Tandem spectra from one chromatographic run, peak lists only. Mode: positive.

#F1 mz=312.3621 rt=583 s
strong (>30%): 312.3615
medium (5-30%): 311.9987 312.0858
weak (<5%): 311.0853

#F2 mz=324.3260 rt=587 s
strong (>30%): 324.3248
weak (<5%): 301.0041

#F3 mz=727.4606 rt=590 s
strong (>30%): 727.4577

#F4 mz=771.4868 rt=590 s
strong (>30%): 771.4833
medium (5-30%): 184.0727
weak (<5%): 101.0591 444.9999 494.6511 502.3418 547.7564

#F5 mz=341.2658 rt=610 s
strong (>30%): 341.2649
weak (<5%): 309.1857

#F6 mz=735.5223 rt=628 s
strong (>30%): 735.5186
weak (<5%): 735.6298 735.6810

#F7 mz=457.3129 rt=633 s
strong (>30%): 457.3054 457.3564
weak (<5%): 456.0006 456.3687 456.4572

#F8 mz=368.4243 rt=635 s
strong (>30%): 368.4236

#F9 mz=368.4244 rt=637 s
strong (>30%): 368.4239

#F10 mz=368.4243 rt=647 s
strong (>30%): 368.4232
medium (5-30%): 368.1090
weak (<5%): 367.0995 368.0588 368.3365

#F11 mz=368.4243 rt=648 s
strong (>30%): 368.1111 368.4236
medium (5-30%): 368.0593
weak (<5%): 367.0977 368.2288 368.3361

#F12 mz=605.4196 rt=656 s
strong (>30%): 545.2520 546.2550
medium (5-30%): 573.2466 574.2498 605.4202
weak (<5%): 459.2156 460.2183 485.2308 499.2112 513.2263 514.2288 517.2573 529.2567 547.2594 575.2529

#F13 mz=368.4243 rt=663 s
strong (>30%): 368.4234
medium (5-30%): 368.1077
weak (<5%): 367.0984 368.0604 368.3371

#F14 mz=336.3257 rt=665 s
strong (>30%): 312.0611

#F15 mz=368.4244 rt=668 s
strong (>30%): 368.1081 368.4234
weak (<5%): 367.0988 368.0599 368.2336 368.3369

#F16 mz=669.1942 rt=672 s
strong (>30%): 522.1282
medium (5-30%): 520.1291 521.1324 523.1322 609.1832 610.1790 669.1935
weak (<5%): 494.1512 495.1541 496.1497 554.1589 582.1556 593.1548 594.1486 608.1826 637.1656

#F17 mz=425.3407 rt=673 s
strong (>30%): 425.3446
medium (5-30%): 83.0849 269.1876 407.3294
weak (<5%): 69.0694 81.0692 95.0848 97.1003 109.1007 121.1003 123.1157 137.1311 149.1317 187.1471 191.1054 201.0720 201.1630 267.1717 285.1822 287.1983 365.2799 393.2748

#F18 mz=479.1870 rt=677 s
strong (>30%): 260.1060 274.1214 451.1638 474.1798
medium (5-30%): 191.0358 246.0905 247.0981 261.1136 273.1152 275.1290 288.1370 301.0022 315.1618 316.1684 327.0535 339.0545 341.0691 355.0860 395.1163 456.1693 469.1733 479.1845

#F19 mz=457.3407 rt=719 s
strong (>30%): 120.9656 233.0904 345.2148
medium (5-30%): 171.0140 251.0998 363.2267 399.1918
weak (<5%): 57.0196 64.9619 69.9686 95.9839 97.1010 149.0945 282.9510 348.3027 387.6869 395.2935 396.3988

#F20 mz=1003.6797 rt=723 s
strong (>30%): 557.4258 727.5549 1003.6728
medium (5-30%): 299.1096 359.3011 469.2384 639.3615 813.5963 899.6071
weak (<5%): 174.2253 190.0032 215.2141 252.0687 310.3051 316.0478 363.2466 365.1928 551.2485 589.9058 749.4940 818.4423 962.6895

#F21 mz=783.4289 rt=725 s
strong (>30%): 555.2181 783.4247
medium (5-30%): 270.9848 273.1791 329.0257 556.2215
weak (<5%): 230.9931 274.1830 288.9955 323.0406 453.2777

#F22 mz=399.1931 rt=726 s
strong (>30%): 399.1926
weak (<5%): 199.0715

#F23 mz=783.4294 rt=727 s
strong (>30%): 555.2183 783.4249
medium (5-30%): 270.9847 273.1788 556.2219
weak (<5%): 230.9930 288.9959 307.2242 329.0260 453.2811

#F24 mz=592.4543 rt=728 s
strong (>30%): 334.2353 592.4562
medium (5-30%): 348.2500
weak (<5%): 61.9738 69.0386 100.0143 113.0875 134.0117 147.1142 216.0683 289.7524 405.2420 425.0848 457.9305 503.0951 515.0536

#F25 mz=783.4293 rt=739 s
strong (>30%): 555.2181 783.4249
medium (5-30%): 270.9845 273.1787 329.0261 556.2213
weak (<5%): 230.9918 274.1804 288.9948 307.2226 453.2791

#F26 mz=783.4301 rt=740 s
strong (>30%): 555.2183 783.4249
medium (5-30%): 270.9846 273.1789 556.2216
weak (<5%): 230.9912 288.9953 307.2219 329.0267 453.2812

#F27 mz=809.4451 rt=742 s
strong (>30%): 555.2172 581.2330 809.4388
medium (5-30%): 270.9842 273.1780 299.1942 329.0255 556.2206
weak (<5%): 69.0405 75.9263 100.1366 116.9193 167.8663 168.1062 184.0996 194.9992 256.2999 260.9887 288.9937 302.7570 582.2369

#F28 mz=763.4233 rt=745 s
strong (>30%): 763.4191
medium (5-30%): 195.0030 325.2332 326.2361 535.4299 536.4343 537.4373
weak (<5%): 95.0906 150.9009 153.0738 166.8548 227.2868 258.0579 270.2815 307.2228 327.2391 333.0585 356.4230 377.8945 413.4553 512.3546 652.0566

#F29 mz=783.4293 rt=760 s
strong (>30%): 555.2178
medium (5-30%): 270.9845 273.1779 329.0258
weak (<5%): 55.0022 72.9050 186.8560 198.9733 227.8758 230.9916 263.1474 285.2410 286.2441 288.9948 307.2223 312.2590 453.2772 455.2964 467.2684 522.4517 556.2191 759.1804

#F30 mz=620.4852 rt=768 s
strong (>30%): 348.2505 362.2643
medium (5-30%): 62.0579 90.9624 108.0430 130.0565 169.8435 173.9251 185.0268 201.7865 202.0062 205.0163 209.9982 234.0392 241.8470 317.3293 334.2330 364.6693 400.7989 512.9985 612.1936

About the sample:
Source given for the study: environmental samples
MS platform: LTQ Orbitrap Elite
Material: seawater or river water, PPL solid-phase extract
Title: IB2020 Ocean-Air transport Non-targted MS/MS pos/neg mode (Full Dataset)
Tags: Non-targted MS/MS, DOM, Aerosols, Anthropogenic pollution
